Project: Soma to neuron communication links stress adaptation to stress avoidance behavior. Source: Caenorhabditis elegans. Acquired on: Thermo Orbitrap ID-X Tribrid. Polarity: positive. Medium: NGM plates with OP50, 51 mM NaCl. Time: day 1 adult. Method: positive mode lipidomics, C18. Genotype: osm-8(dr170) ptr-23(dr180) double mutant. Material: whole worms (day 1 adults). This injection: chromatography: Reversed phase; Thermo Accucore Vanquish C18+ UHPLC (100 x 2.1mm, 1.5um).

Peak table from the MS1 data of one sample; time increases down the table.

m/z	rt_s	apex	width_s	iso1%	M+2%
269.1385	11	1.4e5	17	-	-
298.0966	39	1.6e6	8	12	-
564.3588	39	1.4e6	8	-	-
327.2012	39	1.4e6	8	15	-
300.2016	39	1.3e6	8	14	94
608.3850	39	8.4e5	8	-	-
308.1339	39	8.2e5	8	-	-
291.1073	39	6.2e5	6	-	-
284.1603	39	5.1e5	9	-	-
304.1866	39	3.6e5	6	-	-
490.2644	39	3.0e5	8	-	-
696.4371	39	3.0e5	6	-	-
377.1455	39	1.9e5	8	-	-
288.1551	39	1.8e5	11	-	-
622.3643	39	1.6e5	6	-	-
416.2275	40	9.6e5	6	27	-
652.4111	40	5.9e5	8	-	-
371.2273	40	5.6e5	8	-	-
257.1971	40	4.6e5	6	-	-
446.2381	40	3.6e5	8	-	-
284.2066	40	3.1e5	11	-	-
616.3841	42	1.6e6	5	30	-
393.2093	42	1.5e6	6	-	-
437.2355	42	1.4e6	8	-	-
267.2429	42	1.3e6	8	-	-
271.2378	42	8.8e5	8	-	-
481.2616	42	8.8e5	6	-	-
270.2175	42	5.4e5	6	-	-
314.1961	42	5.2e5	9	-	-
255.2430	42	5.2e5	9	-	-
255.2065	42	4.8e5	9	-	-
262.2375	42	4.7e5	8	-	-
257.2222	42	4.6e5	9	-	-
525.2875	42	4.3e5	6	-	-
253.2273	42	4.1e5	11	-	-
350.1806	42	4.0e5	9	-	-
504.2802	42	3.7e5	15	-	-
558.3421	42	3.3e5	14	-	-
253.1909	42	3.1e5	9	-	-
256.2018	42	2.8e5	8	-	-
479.3051	42	2.7e5	12	-	-
361.2274	42	2.5e5	8	-	-
314.2688	42	2.5e5	21	-	-
286.2011	43	1.6e6	6	-	-
453.2093	43	1.4e6	6	-	-
261.1307	43	1.3e6	8	-	-
409.1833	43	1.3e6	6	-	-
518.3111	43	1.2e6	6	29	-
321.1308	43	1.2e6	9	-	-
514.3160	43	1.0e6	8	27	-
497.2354	43	8.8e5	9	-	-
541.3272	43	8.6e5	6	28	-
513.2956	43	8.6e5	6	-	-
277.1045	43	6.1e5	5	-	-
496.3493	43	3.4e5	6	-	-
293.1729	43	2.1e5	17	-	-
470.3011	43	2.0e5	11	-	-
252.1317	45	1.7e6	6	-	-
270.2037	45	1.6e6	6	-	-
268.1053	45	6.1e5	6	-	-
305.2010	45	4.1e5	8	-	-
258.1698	45	4.1e5	11	-	-
482.2359	45	3.9e5	9	-	-
385.3420	45	3.9e5	9	-	-
343.1297	45	3.0e5	8	-	-
285.2171	45	1.8e5	12	-	-
251.1261	45	1.7e5	12	-	-
313.0892	46	1.6e6	8	11	-
585.3742	46	1.2e6	8	44	-
314.2325	46	9.5e5	8	-	-
317.2097	46	9.0e5	8	-	-
272.2582	46	8.6e5	6	-	-
278.1855	46	8.3e5	8	-	-
272.1960	46	7.3e5	9	-	-
285.2535	46	3.4e5	8	-	-
382.2198	46	3.4e5	6	-	-
265.1958	46	3.1e5	8	-	-
295.2377	46	2.8e5	9	-	-
297.2535	46	2.5e5	12	-	-
281.2584	46	2.4e5	6	-	-
269.1379	46	2.1e5	35	-	-
295.1526	46	2.0e5	27	-	-
325.2848	46	1.8e5	8	-	-
343.2336	46	1.7e5	9	-	-
287.2327	46	1.6e5	14	-	-
972.5066	46	1.5e5	20	-	-
529.3844	48	1.5e6	8	27	-
260.2218	48	1.2e6	8	-	-
300.2166	48	9.2e5	6	-	-
348.2101	48	7.7e5	6	-	-
386.2900	48	7.3e5	6	-	-
315.2039	48	6.8e5	5	-	-
256.2269	48	6.3e5	12	21	-
602.3685	48	5.0e5	6	-	-
274.2375	48	4.5e5	9	-	-
374.2534	48	4.4e5	8	-	-
427.1859	48	3.9e5	11	-	-
402.2846	48	3.6e5	11	-	-
340.7457	48	2.8e5	9	-	-
455.3474	48	2.6e5	6	-	-
